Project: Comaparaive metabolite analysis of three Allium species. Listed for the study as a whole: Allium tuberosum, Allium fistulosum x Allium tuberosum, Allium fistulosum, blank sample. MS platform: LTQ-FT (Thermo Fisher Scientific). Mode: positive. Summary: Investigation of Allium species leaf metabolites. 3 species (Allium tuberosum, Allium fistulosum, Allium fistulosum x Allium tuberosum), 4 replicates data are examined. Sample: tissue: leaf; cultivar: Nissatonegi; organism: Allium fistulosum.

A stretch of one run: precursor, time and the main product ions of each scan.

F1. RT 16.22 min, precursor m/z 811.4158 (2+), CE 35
308.203 , 4
439.258 , 3
538.307 , 2
666.053 , 22
666.905 , 3
671.023 , 2
671.661 , 2
680.081 , 82
680.873 , 12
681.477 , 5
722.583 , 20
723.545 , 3
727.387 , 4
728.266 , 5
736.390 , 100
737.048 , 76
738.042 , 4
780.413 , 3
788.046 , 28
788.964 , 9
793.492 , 17
794.547 , 3
801.615 , 8
802.472 , 2
994.460 , 6
995.562 , 5
1065.402 , 10
1066.398 , 7
1067.621 , 3
1164.526 , 22
1165.623 , 16
1166.541 , 4
1221.565 , 10
1222.612 , 8
1359.644 , 3

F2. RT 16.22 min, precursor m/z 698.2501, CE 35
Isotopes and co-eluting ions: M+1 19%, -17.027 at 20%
240.270 , 9
244.295 , 9
288.791 , 11
310.309 , 18
325.042 , 96
339.338 , 9
368.806 , 10
396.338 , 7
470.328 , 5
476.487 , 9
485.149 , 11
486.117 , 49
486.864 , 100
492.437 , 13
504.013 , 21
529.040 , 9
548.177 , 35
551.855 , 12
568.033 , 65
586.281 , 25
596.432 , 3
598.607 , 7
616.044 , 10
618.924 , 8
624.689 , 10
639.657 , 9
644.104 , 36
651.877 , 5
668.823 , 9
670.596 , 9
680.685 , 47
681.820 , 24
690.632 , 30

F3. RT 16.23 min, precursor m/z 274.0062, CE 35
95.130 , 14
121.131 , 7
135.148 , 12
139.102 , 9
145.180 , 8
147.093 , 13
163.069 , 24
168.104 , 6
169.978 , 11
172.155 , 8
176.114 , 20
182.037 , 25
184.107 , 12
197.200 , 13
199.995 , 7
201.231 , 17
202.242 , 24
203.164 , 27
211.195 , 7
214.223 , 42
217.205 , 36
222.001 , 8
228.094 , 38
229.750 , 26
232.992 , 45
237.737 , 14
246.079 , 88
246.981 , 8
247.884 , 10
250.758 , 13
252.988 , 10
255.243 , 89
256.228 , 100
257.308 , 18
259.065 , 11
260.214 , 13

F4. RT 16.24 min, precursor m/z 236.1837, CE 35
151.154 , 9
166.153 , 100
221.260 , 4

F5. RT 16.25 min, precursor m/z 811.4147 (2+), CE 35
308.190 , 2
456.227 , 2
666.139 , 13
679.847 , 27
680.620 , 26
722.620 , 10
723.416 , 3
728.139 , 4
736.590 , 100
737.547 , 13
788.096 , 19
789.100 , 4
792.757 , 2
793.369 , 5
794.120 , 4
801.738 , 4
994.438 , 3
995.523 , 2
1065.474 , 7
1066.472 , 4
1164.569 , 15
1165.548 , 9
1166.579 , 3
1221.587 , 7
1222.621 , 3

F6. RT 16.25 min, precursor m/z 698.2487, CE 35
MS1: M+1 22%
253.105 , 2
270.991 , 5
288.945 , 15
314.078 , 4
324.864 , 100
338.994 , 26
369.433 , 7
376.221 , 2
397.114 , 2
427.005 , 8
444.849 , 5
449.234 , 7
450.698 , 7
464.205 , 9
468.724 , 14
470.463 , 5
485.408 , 14
486.806 , 55
504.327 , 9
537.681 , 13
567.189 , 6
567.850 , 5
594.335 , 5
612.757 , 7
652.939 , 14
662.761 , 11
667.290 , 4
680.194 , 19
681.257 , 5
683.950 , 2

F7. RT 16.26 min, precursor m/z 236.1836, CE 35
86.111 , 76
87.105 , 40
151.154 , 9
166.076 , 100
221.236 , 4

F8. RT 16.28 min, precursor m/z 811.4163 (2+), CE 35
308.238 , 3
665.856 , 6
666.543 , 7
680.115 , 48
681.088 , 8
722.666 , 12
723.559 , 3
727.635 , 3
736.591 , 100
737.483 , 16
787.787 , 9
788.458 , 9
789.078 , 5
793.230 , 6
793.886 , 3
801.444 , 3
802.115 , 6
994.428 , 4
1065.444 , 8
1066.499 , 4
1164.527 , 17
1165.559 , 10
1166.562 , 3
1221.582 , 7
1222.650 , 5

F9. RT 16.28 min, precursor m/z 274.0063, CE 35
121.030 , 7
123.136 , 9
147.164 , 8
157.057 , 13
165.028 , 12
174.149 , 7
178.229 , 8
179.834 , 11
187.077 , 8
191.085 , 8
192.191 , 16
201.947 , 11
203.070 , 8
209.984 , 10
210.885 , 16
214.991 , 8
217.060 , 20
218.276 , 15
219.170 , 14
228.055 , 33
229.925 , 17
232.268 , 23
232.912 , 58
239.013 , 7
244.010 , 7
246.265 , 41
247.990 , 28
249.777 , 10
250.933 , 10
253.171 , 23
254.050 , 9
255.241 , 50
256.074 , 100
259.107 , 8
265.289 , 9
272.141 , 8

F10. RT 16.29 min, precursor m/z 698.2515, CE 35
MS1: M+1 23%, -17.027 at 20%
198.118 , 6
232.109 , 3
267.179 , 5
270.992 , 16
285.220 , 9
289.001 , 4
325.002 , 100
357.012 , 11
379.256 , 5
381.948 , 8
424.415 , 9
440.006 , 8
445.772 , 13
450.926 , 8
464.167 , 13
486.466 , 53
487.067 , 15
492.289 , 16
494.029 , 7
503.977 , 8
518.122 , 6
526.396 , 3
535.954 , 4
578.721 , 18
593.808 , 6
599.971 , 4
608.969 , 13
635.928 , 4
652.396 , 26
654.070 , 6
661.761 , 11
664.373 , 4
679.118 , 3
680.606 , 21
681.672 , 12
684.038 , 6

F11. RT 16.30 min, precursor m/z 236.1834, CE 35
151.147 , 9
166.067 , 100
221.237 , 3

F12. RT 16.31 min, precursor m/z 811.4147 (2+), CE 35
308.251 , 3
665.827 , 5
666.520 , 8
680.122 , 46
680.979 , 9
722.639 , 15
723.590 , 2
727.752 , 5
736.605 , 100
737.505 , 19
788.130 , 20
788.867 , 3
793.257 , 6
794.125 , 4
801.700 , 8
994.529 , 4
1065.444 , 7
1066.429 , 3
1164.507 , 15
1165.613 , 10
1166.542 , 4
1221.580 , 6
1222.542 , 5

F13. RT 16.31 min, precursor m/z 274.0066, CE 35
134.982 , 23
162.975 , 6
168.013 , 7
170.036 , 14
171.138 , 7
174.999 , 11
178.085 , 7
185.205 , 6
188.065 , 5
189.158 , 32
192.156 , 5
193.068 , 6
199.848 , 10
202.152 , 8
204.059 , 9
210.150 , 5
213.918 , 60
215.147 , 12
224.133 , 6
228.110 , 57
230.072 , 20
231.933 , 18
232.908 , 81
233.801 , 8
246.091 , 38
246.919 , 6
247.746 , 20
249.849 , 14
251.230 , 11
255.154 , 90
256.015 , 100
258.873 , 7
260.126 , 13
261.974 , 8
264.788 , 17
268.316 , 15

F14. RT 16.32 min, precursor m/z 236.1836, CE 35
151.118 , 9
166.099 , 100
221.159 , 4

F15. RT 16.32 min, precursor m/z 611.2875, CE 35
174.181 , 3
195.102 , 13
196.073 , 7
236.223 , 7
237.113 , 4
365.288 , 4
366.316 , 12
367.320 , 6
368.280 , 7
369.325 , 10
397.281 , 42
398.296 , 97
399.330 , 23
435.226 , 3
436.167 , 6
437.260 , 15
438.247 , 3
448.257 , 44
449.259 , 100
450.302 , 22
578.232 , 30
579.303 , 7
592.237 , 3
593.317 , 5

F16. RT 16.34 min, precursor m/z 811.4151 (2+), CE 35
308.275 , 3
439.220 , 2
456.207 , 2
665.788 , 8
666.571 , 8
680.115 , 53
681.060 , 9
722.314 , 7
723.010 , 8
727.744 , 4
728.446 , 2
736.584 , 100
737.499 , 20
788.043 , 23
788.955 , 4
789.570 , 2
793.163 , 9
794.113 , 5
801.677 , 6
994.515 , 4
995.420 , 3
1065.494 , 7
1066.510 , 3
1164.560 , 17
1165.624 , 12
1166.697 , 3
1221.555 , 7
1222.568 , 5

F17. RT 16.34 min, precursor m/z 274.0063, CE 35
79.040 , 6
105.108 , 11
123.007 , 10
128.033 , 16
144.157 , 5
149.153 , 23
157.122 , 7
166.086 , 14
175.225 , 19
187.137 , 8
189.195 , 11
202.053 , 12
202.995 , 7
210.024 , 19
217.235 , 33
223.992 , 5
226.192 , 6
227.972 , 65
229.235 , 25
229.990 , 43
232.756 , 87
233.743 , 27
238.023 , 23
241.983 , 8
243.212 , 6
246.252 , 31
247.228 , 14
248.021 , 14
250.818 , 14
252.032 , 13
255.256 , 26
256.187 , 100
257.141 , 15
257.958 , 7
265.057 , 45
272.050 , 19

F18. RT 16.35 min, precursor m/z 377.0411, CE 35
308.059 , 36
309.012 , 100

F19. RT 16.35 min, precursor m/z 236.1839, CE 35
151.160 , 9
166.068 , 100
221.111 , 2

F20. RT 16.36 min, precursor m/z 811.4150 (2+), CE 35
308.199 , 3
456.313 , 2
665.807 , 6
666.420 , 6
679.796 , 24
680.513 , 31
681.447 , 3
722.359 , 7
723.066 , 9
727.784 , 5
728.599 , 3
736.590 , 100
737.475 , 20
788.176 , 20
789.057 , 4
793.074 , 8
794.071 , 5
801.694 , 6
994.494 , 4
1065.516 , 7
1066.568 , 4
1164.531 , 17
1165.599 , 9
1166.663 , 4
1221.576 , 6
1222.526 , 5

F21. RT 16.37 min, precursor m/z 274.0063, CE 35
96.062 , 7
119.118 , 10
134.982 , 9
142.989 , 7
149.165 , 14
161.166 , 9
163.107 , 12
170.179 , 8
177.178 , 14
182.027 , 12
186.134 , 8
189.211 , 14
201.216 , 42
202.021 , 14
206.877 , 8
210.093 , 26
212.050 , 10
214.090 , 23
215.015 , 8
218.175 , 12
228.190 , 47
230.225 , 25
231.139 , 34
232.937 , 51
234.098 , 18
240.950 , 9
242.255 , 11
246.075 , 35
246.939 , 21
247.884 , 21
250.983 , 8
254.149 , 7
256.169 , 100
257.712 , 25
258.977 , 11
271.790 , 25

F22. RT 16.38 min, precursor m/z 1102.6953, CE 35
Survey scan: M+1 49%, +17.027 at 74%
338.977 , 8
340.157 , 4
485.305 , 12
486.326 , 15
487.195 , 5
504.164 , 3
505.285 , 3
598.687 , 2
607.415 , 7
608.363 , 7
620.449 , 4
633.340 , 7
637.237 , 2
638.484 , 3
647.304 , 16
648.391 , 27
665.261 , 76
666.352 , 100
730.463 , 3
746.536 , 4
834.342 , 5
835.314 , 5
874.449 , 2
892.440 , 7
893.432 , 10
971.672 , 6
988.454 , 2
989.411 , 4
1044.496 , 15
1074.543 , 6
1084.620 , 43

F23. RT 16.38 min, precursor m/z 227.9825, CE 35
88.077 , 4
101.129 , 2
111.911 , 2
114.094 , 3
120.916 , 2
130.066 , 2
139.059 , 3
156.040 , 6
163.131 , 2
165.931 , 11
168.186 , 3
182.128 , 8
187.029 , 100
191.239 , 5
193.148 , 2
195.178 , 2
200.148 , 3
204.940 , 6
207.878 , 2
209.256 , 11
210.064 , 16
211.184 , 7
212.143 , 5
220.153 , 3

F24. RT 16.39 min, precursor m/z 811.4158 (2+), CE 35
308.161 , 3
609.372 , 2
666.066 , 13
666.988 , 4
679.799 , 29
680.474 , 34
681.399 , 2
722.476 , 11
736.612 , 100
737.535 , 25
788.169 , 15
789.114 , 10
793.229 , 9
794.013 , 6
801.690 , 5
994.450 , 4
995.588 , 4
1065.545 , 8
1066.556 , 5
1164.521 , 15
1165.510 , 13
1166.501 , 3
1221.508 , 6
1222.441 , 5

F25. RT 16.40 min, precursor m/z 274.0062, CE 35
105.048 , 5
129.134 , 8
149.142 , 13
158.068 , 10
161.068 , 22
163.203 , 14
182.131 , 19
183.128 , 16
189.229 , 18
193.220 , 12
202.183 , 19
203.153 , 18
208.053 , 8
210.106 , 16
211.204 , 6
214.142 , 27
216.134 , 20
217.213 , 27
228.065 , 75
229.850 , 31
230.964 , 40
232.120 , 21
232.886 , 69
233.793 , 17
235.042 , 15
237.138 , 12
246.029 , 44
246.966 , 12
250.086 , 10
250.850 , 27
252.196 , 7
252.944 , 7
255.167 , 100
256.011 , 57
259.013 , 20
265.188 , 18

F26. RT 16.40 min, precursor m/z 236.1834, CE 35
151.057 , 8
166.077 , 100

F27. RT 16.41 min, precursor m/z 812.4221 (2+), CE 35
308.151 , 4
538.436 , 3
666.154 , 6
667.019 , 16
672.476 , 2
680.554 , 67
681.438 , 31
723.254 , 17
724.042 , 6
728.207 , 4
729.087 , 6
736.731 , 51
737.379 , 100
738.008 , 52
780.235 , 2
788.864 , 23
789.501 , 15
794.228 , 14
795.079 , 6
802.736 , 13
995.516 , 6
996.488 , 5
997.442 , 2
1065.452 , 4
1066.500 , 8
1067.510 , 10
1068.551 , 3
1164.528 , 6
1165.525 , 13
1166.578 , 19
1167.605 , 7
1221.641 , 2
1222.597 , 6
1223.655 , 9
1224.565 , 4
1360.621 , 2

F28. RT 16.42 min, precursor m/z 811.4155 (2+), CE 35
308.255 , 3
439.306 , 3
456.223 , 4
538.221 , 2
555.285 , 3
666.099 , 20
666.938 , 4
671.788 , 3
679.863 , 43
680.472 , 53
681.405 , 4
722.649 , 19
723.580 , 4
727.721 , 7
728.541 , 5
736.342 , 95
736.992 , 100
737.910 , 8
780.442 , 2
788.107 , 35
789.041 , 9
793.211 , 13
793.914 , 5
801.827 , 13
994.483 , 7
995.501 , 3
1065.541 , 12
1066.535 , 4
1164.482 , 25
1165.514 , 18
1166.537 , 5
1221.585 , 11
1222.592 , 9

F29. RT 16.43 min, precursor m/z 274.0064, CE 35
108.956 , 4
147.085 , 4
149.077 , 10
163.123 , 10
164.911 , 6
173.074 , 4
175.095 , 4
176.136 , 5
176.929 , 6
191.237 , 9
199.190 , 7
200.119 , 5
203.070 , 9
210.195 , 11
213.152 , 10
214.096 , 8
214.999 , 11
217.259 , 35
230.089 , 19
231.277 , 17
233.063 , 17
233.851 , 9
245.088 , 25
246.162 , 21
246.803 , 4
247.918 , 16
250.850 , 12
253.212 , 6
255.213 , 100
255.999 , 52
257.183 , 8
258.095 , 5
259.286 , 5
259.963 , 8
262.010 , 4
264.790 , 13

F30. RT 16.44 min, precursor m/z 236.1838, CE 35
86.094 , 78
87.110 , 44
151.005 , 8
166.104 , 100
221.160 , 4

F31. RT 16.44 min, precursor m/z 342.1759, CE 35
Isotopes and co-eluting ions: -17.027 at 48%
117.054 , 26
163.010 , 100
180.145 , 2
274.106 , 14
296.020 , 6
324.020 , 37
324.837 , 82
325.949 , 10
327.021 , 7

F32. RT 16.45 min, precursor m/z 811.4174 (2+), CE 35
308.224 , 3
538.334 , 2
665.788 , 8
666.463 , 6
680.099 , 49
680.991 , 8
722.656 , 13
723.548 , 2
727.671 , 4
736.573 , 100
737.429 , 18
738.058 , 2
788.064 , 19
788.987 , 4
793.244 , 7
794.055 , 4
801.688 , 6
994.565 , 3
995.484 , 2
1065.430 , 7
1066.528 , 5
1164.540 , 16
1165.581 , 9
1166.571 , 3
1221.665 , 6
1222.616 , 4

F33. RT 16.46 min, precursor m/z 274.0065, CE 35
123.898 , 4
149.131 , 18
150.899 , 6
173.841 , 4
175.201 , 8
182.182 , 5
193.234 , 4
194.161 , 4
201.228 , 9
210.162 , 22
212.963 , 7
214.144 , 15
217.244 , 29
224.009 , 8
228.035 , 61
229.979 , 26
230.995 , 7
231.832 , 8
232.992 , 30
234.006 , 19
234.734 , 4
241.826 , 13
243.849 , 7
246.107 , 51
247.888 , 17
251.037 , 7
251.968 , 14
253.217 , 34
255.276 , 100
256.208 , 32
258.111 , 11
259.250 , 7
265.106 , 13
265.829 , 8
267.152 , 14
272.195 , 4

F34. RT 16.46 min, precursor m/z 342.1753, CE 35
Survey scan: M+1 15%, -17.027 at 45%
117.106 , 27
163.124 , 75
274.163 , 8
296.082 , 3
323.354 , 6
323.967 , 12
324.816 , 100
326.048 , 4
327.016 , 4

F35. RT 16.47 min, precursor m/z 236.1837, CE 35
86.079 , 80
87.117 , 46
151.140 , 10
166.164 , 100
221.247 , 3

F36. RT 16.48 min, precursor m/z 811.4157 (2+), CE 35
308.236 , 3
456.193 , 2
665.837 , 8
666.554 , 6
680.091 , 47
681.004 , 9
722.640 , 13
723.600 , 3
727.730 , 2
728.515 , 3
736.579 , 100
737.494 , 18
787.840 , 10
788.596 , 11
793.157 , 7
794.086 , 6
801.503 , 4
802.151 , 2
994.453 , 4
995.543 , 2
1065.530 , 7
1066.576 , 4
1164.515 , 15
1165.557 , 11
1166.561 , 3
1221.508 , 6
1222.501 , 5

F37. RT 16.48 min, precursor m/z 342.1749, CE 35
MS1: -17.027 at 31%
117.146 , 23
162.980 , 84
274.062 , 9
295.914 , 6
323.396 , 4
324.676 , 100
325.944 , 4
327.008 , 7

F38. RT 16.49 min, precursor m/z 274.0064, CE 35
121.043 , 11
131.024 , 19
133.043 , 12
149.157 , 11
163.184 , 44
168.017 , 10
176.174 , 11
189.232 , 12
191.190 , 14
201.225 , 26
201.957 , 14
205.234 , 6
209.831 , 11
214.132 , 15
217.257 , 39
227.045 , 6
228.133 , 41
230.137 , 31
231.249 , 13
232.111 , 8
232.955 , 37
234.105 , 6
238.010 , 10
244.012 , 16
246.011 , 100
246.799 , 17
248.049 , 28
249.069 , 6
250.881 , 13
253.309 , 16
253.968 , 7
256.301 , 44
257.752 , 10
259.056 , 29
265.072 , 24
272.046 , 6

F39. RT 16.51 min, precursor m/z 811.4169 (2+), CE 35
308.235 , 2
456.235 , 3
666.050 , 13
667.021 , 3
680.083 , 49
681.035 , 10
722.597 , 11
723.475 , 3
727.682 , 3
736.589 , 100
737.516 , 21
787.868 , 10
788.663 , 14
793.239 , 5
794.040 , 6
801.715 , 6
994.505 , 3
995.540 , 3
1065.480 , 8
1066.570 , 5
1164.525 , 16
1165.511 , 12
1166.584 , 3
1221.557 , 7
1222.628 , 4

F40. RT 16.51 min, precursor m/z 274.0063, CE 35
107.072 , 12
129.988 , 10
135.142 , 21
136.150 , 13
163.193 , 26
167.078 , 18
173.103 , 8
175.102 , 16
177.920 , 24
184.965 , 8
190.199 , 7
200.013 , 14
201.209 , 12
204.203 , 8
207.129 , 11
210.233 , 39
216.805 , 42
217.912 , 16
224.044 , 17
228.042 , 49
231.996 , 53
233.072 , 54
234.072 , 14
238.095 , 15
241.862 , 16
245.932 , 89
248.113 , 46
250.062 , 19
251.087 , 45
255.125 , 100
256.132 , 97
258.137 , 8
259.040 , 25
262.770 , 16
264.854 , 30
265.746 , 26
